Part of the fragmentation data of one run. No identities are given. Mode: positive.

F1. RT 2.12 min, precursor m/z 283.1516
283.1515 100, 251.7828 7, 187.1641 8, 165.0912 7, 89.0602 11, 86.0969 11, 76.9945 7, 70.0658 13

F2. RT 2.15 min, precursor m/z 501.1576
501.1575 100, 404.9265 5, 354.8984 4, 326.3591 4, 317.0845 5, 307.3770 4, 238.9823 4, 219.0704 4, 218.0469 4, 169.0467 5, 167.8390 4, 127.0371 6, 91.8882 11, 84.0450 6, 76.0404 4, 72.0814 8, 70.0659 5, 62.9422 3, 60.0693 3

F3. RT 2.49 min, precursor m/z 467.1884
467.1886 100, 377.2440 5, 277.7357 4, 188.8931 4, 184.7948 4, 170.0730 4, 165.9604 4, 137.9263 4, 91.8893 4, 91.8869 6, 86.0968 9, 70.0658 13, 53.9288 3

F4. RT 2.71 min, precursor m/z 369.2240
369.2249 100, 351.2143 16, 213.9327 5, 174.1036 5, 116.0525 5, 91.8869 5, 79.1132 5, 70.0657 5

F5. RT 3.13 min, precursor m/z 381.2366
320.8540 4, 265.1429 4, 210.1099 38, 195.1184 10, 194.1149 100, 150.1411 4, 80.0555 3, 74.0639 4

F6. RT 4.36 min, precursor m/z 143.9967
128.1436 2, 122.0194 12, 121.9663 54, 120.0238 6, 116.9721 2, 115.1186 2, 114.1154 24, 103.9560 15, 102.9707 5, 101.1158 3, 100.1125 100, 98.0970 4, 97.0081 2, 88.0237 5, 86.0970 3, 85.0765 3, 84.9602 35, 79.0185 18, 72.0815 19, 70.0133 5, 62.9298 10, 58.0659 12, 56.9656 3

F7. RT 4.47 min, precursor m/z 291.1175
291.1176 100, 275.2002 1, 235.1262 1, 235.0549 4, 218.0482 2, 217.0446 18, 162.8144 1, 160.9822 1, 151.1115 1, 149.0961 1, 130.1047 1, 119.0856 1, 109.0647 1, 105.0705 1, 95.0495 1, 93.0703 1, 91.8879 1, 90.9771 1, 85.0274 1, 83.0860 1, 62.9825 26

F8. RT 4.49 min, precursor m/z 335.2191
335.2191 100, 270.8700 3, 247.7522 2, 236.1618 3, 234.1461 4, 191.1434 3, 160.1847 3, 136.9558 3, 132.0813 3, 129.1024 4, 109.1013 2, 104.0172 2, 90.9771 3, 80.9485 3, 57.0706 2, 55.9151 2, 50.0644 2

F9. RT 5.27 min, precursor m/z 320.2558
320.2557 100, 277.1473 2, 240.0249 2, 229.9403 2, 227.0324 2, 213.7589 2, 194.0452 1, 191.8756 2, 186.8136 2, 180.9622 2, 109.9888 2, 107.8687 2, 91.8869 2, 90.9771 2, 60.9928 1, 59.0497 1

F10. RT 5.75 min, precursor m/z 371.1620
371.1623 100, 316.9162 5, 285.0088 5, 236.9068 5, 97.9420 4, 95.1088 4, 91.0578 9, 90.9771 38, 73.0474 7, 60.0794 3, 59.0856 3

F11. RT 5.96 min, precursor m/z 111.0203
98.0075 13, 97.0098 36, 96.0097 10, 90.9480 3, 89.0024 38, 88.0047 88, 87.0045 100, 78.9995 3, 77.9993 17, 72.9377 6, 56.9655 3

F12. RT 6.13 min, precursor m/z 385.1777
385.1779 100, 309.1787 4, 298.0840 4, 249.2568 4, 137.0494 4, 91.9617 3, 91.8885 12, 91.8859 4, 90.9771 11, 78.8695 3

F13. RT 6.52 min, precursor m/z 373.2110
373.2112 100, 193.8638 8, 181.1642 7, 148.9695 6, 126.0449 7, 123.1583 6, 102.8805 5, 91.8882 15, 90.9771 37, 89.0037 6, 75.9176 5

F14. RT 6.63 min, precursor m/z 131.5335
117.9596 18, 116.9720 5, 115.9642 40, 113.9638 7, 111.0203 3, 100.0143 5, 98.0076 20, 97.0099 42, 90.0012 3, 89.0024 50, 88.0047 100, 87.0045 9, 86.0969 5, 78.9994 4

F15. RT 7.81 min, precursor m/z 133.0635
117.9596 29, 112.9614 6, 98.0076 36, 90.0013 19, 89.0024 100, 88.0049 7, 75.9967 5, 60.0082 6

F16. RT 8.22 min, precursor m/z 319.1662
319.1662 100, 278.1401 2, 252.8761 2, 237.1131 1, 213.1132 2, 186.2051 1, 184.8888 16, 182.8947 1, 91.8886 1, 90.9773 1, 82.9453 1, 66.0345 1

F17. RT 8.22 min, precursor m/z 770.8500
748.4156 2, 593.9946 2, 552.6514 2, 543.7111 2, 495.1516 2, 476.5383 2, 475.7560 2, 430.9134 4, 368.2152 2, 362.9262 7, 227.9555 3, 226.9512 100, 219.9833 2, 158.9639 64, 120.9662 2, 116.1534 2, 90.9771 58

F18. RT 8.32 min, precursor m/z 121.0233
88.0236 38, 79.0184 100, 70.0132 33, 61.0080 2, 56.9656 30

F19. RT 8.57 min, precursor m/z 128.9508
113.9639 69, 111.9686 5, 96.0097 7, 87.0045 100, 86.0069 7, 84.0449 3, 77.9993 15

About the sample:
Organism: Homo sapiens
Mass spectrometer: Q Exactive
Study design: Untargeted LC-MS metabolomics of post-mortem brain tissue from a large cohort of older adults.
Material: brain tissue
Project: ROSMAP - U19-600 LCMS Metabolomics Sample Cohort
